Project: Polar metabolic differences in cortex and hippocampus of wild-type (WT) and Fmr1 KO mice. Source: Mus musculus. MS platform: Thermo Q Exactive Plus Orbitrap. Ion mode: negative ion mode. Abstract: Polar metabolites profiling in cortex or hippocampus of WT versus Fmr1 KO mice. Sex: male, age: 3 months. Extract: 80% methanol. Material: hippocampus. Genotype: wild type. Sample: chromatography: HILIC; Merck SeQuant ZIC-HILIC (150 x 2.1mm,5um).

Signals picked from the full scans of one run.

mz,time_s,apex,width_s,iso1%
477.177,251,5.9e4,26,-
328.064,251,5.2e4,36,-
156.028,251,4.1e4,30,-
87.007,252,4.1e5,11,-
309.113,252,2.9e5,45,-
118.040,252,1.8e5,10,-
157.051,252,1.6e5,10,-
220.101,252,9.1e4,20,8
177.077,252,6.4e4,9,-
97.039,252,4.2e4,4,-
485.200,254,1.2e5,22,23
144.056,254,8.9e4,7,-
258.146,254,8.8e4,27,-
292.086,254,4.8e4,37,-
723.022,254,4.1e4,10,-
103.039,255,2.3e5,30,-
213.089,255,5.4e4,9,-
216.088,255,4.8e4,6,-
145.051,256,3.6e5,10,-
91.029,256,2.7e5,10,-
134.035,256,2.1e5,4,-
131.035,256,2.0e5,10,-
130.040,256,1.9e5,9,-
186.078,256,1.4e5,9,-
163.061,256,1.4e5,9,-
136.050,256,1.3e5,9,-
146.071,256,8.9e4,7,-
162.066,256,8.9e4,10,-
114.018,256,8.5e4,9,-
189.077,256,7.8e4,10,-
198.078,256,7.4e4,9,-
86.023,256,6.7e4,13,-
138.066,256,6.5e4,7,-
190.073,256,6.0e4,6,-
111.055,256,5.6e4,9,-
134.071,256,5.4e4,9,-
218.094,256,5.4e4,39,-
99.019,256,5.2e4,7,-
202.072,256,5.0e4,12,-
201.077,256,4.5e4,7,-
119.024,256,4.5e4,6,-
218.114,256,4.4e4,10,-
164.082,256,4.2e4,6,-
119.060,256,4.0e4,6,-
237.055,257,5.3e4,29,-
223.075,257,5.1e4,23,-
344.146,257,4.5e4,44,-
200.002,258,9.9e4,17,-
239.140,259,1.1e5,215,-
325.108,259,7.1e4,33,-
722.353,259,5.6e4,14,-
88.039,261,3.3e5,36,-
215.103,261,5.2e4,49,-
549.648,261,4.2e4,27,-
189.033,264,7.8e4,32,-
218.092,264,6.1e4,45,-
218.112,264,4.2e4,14,-
249.055,264,4.1e4,26,-
281.070,264,1.6e5,37,-
121.040,265,4.2e5,9,-
71.012,265,2.1e5,10,-
437.214,265,1.9e5,29,-
91.029,265,1.3e5,7,-
155.045,265,4.4e4,19,-
145.051,267,2.7e5,16,-
322.077,267,1.8e5,36,-
131.035,267,1.3e5,7,-
185.012,267,6.3e4,24,-
445.200,267,5.4e4,29,29
321.081,267,4.5e4,30,-
120.056,268,1.7e5,14,-
157.051,268,1.2e5,13,-
144.056,268,8.3e4,10,-
147.067,268,8.1e4,14,-
186.078,268,7.6e4,10,-
162.066,268,7.5e4,9,-
175.062,268,6.2e4,12,-
189.077,268,6.0e4,12,-
138.066,268,5.9e4,7,-
172.062,268,5.8e4,9,-
400.054,268,5.1e4,32,18
244.100,268,5.0e4,35,-
90.008,271,1.9e5,12,-
121.051,271,1.4e5,14,-
130.040,271,1.3e5,14,-
240.085,271,9.1e4,27,5
281.099,271,5.6e4,33,-
218.114,271,5.1e4,16,-
146.081,272,1.5e5,43,-
144.029,272,6.7e4,20,-
438.218,272,4.4e4,30,-
88.039,274,3.6e5,13,-
79.956,274,4.2e4,13,-
112.970,275,1.1e5,19,-
71.012,277,3.8e5,12,-
95.951,277,5.3e4,19,-
470.159,278,5.7e4,19,-
88.039,279,3.5e5,6,-
73.028,279,1.9e5,26,-
79.956,279,5.9e4,7,-
221.030,279,4.8e4,16,-
102.000,279,4.4e4,6,-
76.969,281,4.3e5,19,-
145.051,281,2.5e5,6,-
355.045,281,2.3e5,15,14
131.035,281,1.5e5,6,-
157.051,281,1.3e5,6,-
133.050,281,8.9e4,23,-
107.043,281,8.7e4,4,-
167.001,281,8.5e4,25,-
136.050,281,8.1e4,6,-
188.056,281,6.9e4,37,-
201.077,281,4.2e4,23,-
111.008,281,4.1e4,62,-
121.040,282,4.4e5,190,-
167.016,282,5.3e4,6,-
110.957,282,4.6e4,16,-
127.075,282,4.2e4,71,-
462.173,283,4.0e5,16,21
73.028,284,2.3e5,13,-
142.050,284,1.1e5,47,-
166.009,284,5.6e4,9,-
143.107,285,3.3e5,7,13
79.956,285,5.7e4,7,-
305.037,285,5.6e4,26,-
169.061,285,4.8e4,30,-
130.050,287,2.5e5,39,-
190.017,287,1.1e5,22,-
110.999,287,6.2e4,182,-
919.989,287,4.8e4,19,-
274.112,287,5.6e4,73,-
90.008,288,2.2e5,89,-
148.050,288,1.3e5,6,-
166.010,288,7.3e4,12,-
78.958,288,4.2e4,26,-
178.009,288,4.1e4,10,-
306.058,290,2.7e5,28,10
147.044,290,2.2e5,12,-
83.024,291,3.4e5,16,-
265.044,291,2.8e5,26,-
408.141,291,2.7e5,16,20
91.029,291,1.7e5,9,-
148.050,291,1.6e5,9,-
150.066,291,1.3e5,12,-
180.033,291,1.3e5,57,-
110.023,291,1.1e5,24,-
136.050,291,1.0e5,6,-
454.150,291,7.2e4,26,-
146.071,291,6.9e4,14,-
112.039,291,6.5e4,29,-
124.050,291,6.4e4,14,-
107.024,291,6.0e4,20,-
111.015,291,5.7e4,10,-
179.016,291,5.5e4,4,-
806.050,291,5.4e4,9,54
434.088,291,4.9e4,19,-
114.018,291,4.7e4,26,-
189.003,292,2.0e5,30,-
569.254,292,6.9e4,26,-
555.238,292,6.8e4,25,29
167.016,292,6.7e4,7,-
173.008,292,5.2e4,26,-
145.013,292,5.0e4,23,-
481.194,292,4.9e4,33,-
161.008,292,4.9e4,32,-
509.114,294,1.2e5,17,-
433.106,294,9.8e4,18,21
190.072,294,6.5e4,40,-
805.382,294,5.0e4,23,64
279.039,295,4.2e5,24,12
132.056,295,3.7e5,16,-
82.953,295,3.5e5,19,-
120.056,295,1.8e5,16,-
171.067,295,1.6e5,14,-
91.029,295,1.5e5,12,-
130.040,295,1.5e5,16,-
118.040,295,1.5e5,14,-
327.024,295,1.3e5,16,-
175.062,295,9.2e4,14,-
106.980,295,8.9e4,30,-
178.009,295,8.5e4,6,-
200.056,295,8.2e4,24,-
186.078,295,8.1e4,14,-
147.067,295,6.5e4,9,-
116.927,295,6.5e4,160,-
281.018,295,5.9e4,26,-
162.066,295,5.9e4,16,-
202.072,295,5.5e4,14,-
103.998,295,5.2e4,69,-
210.078,295,5.1e4,10,-
160.051,295,4.9e4,7,-
184.062,295,4.1e4,10,-
129.018,297,2.9e5,43,-
196.028,297,2.8e5,23,-
145.051,297,2.3e5,14,-
135.044,297,2.1e5,22,-
494.122,297,1.7e5,18,-
163.039,297,1.5e5,22,-
422.088,297,1.5e5,22,-
157.051,297,1.5e5,14,-
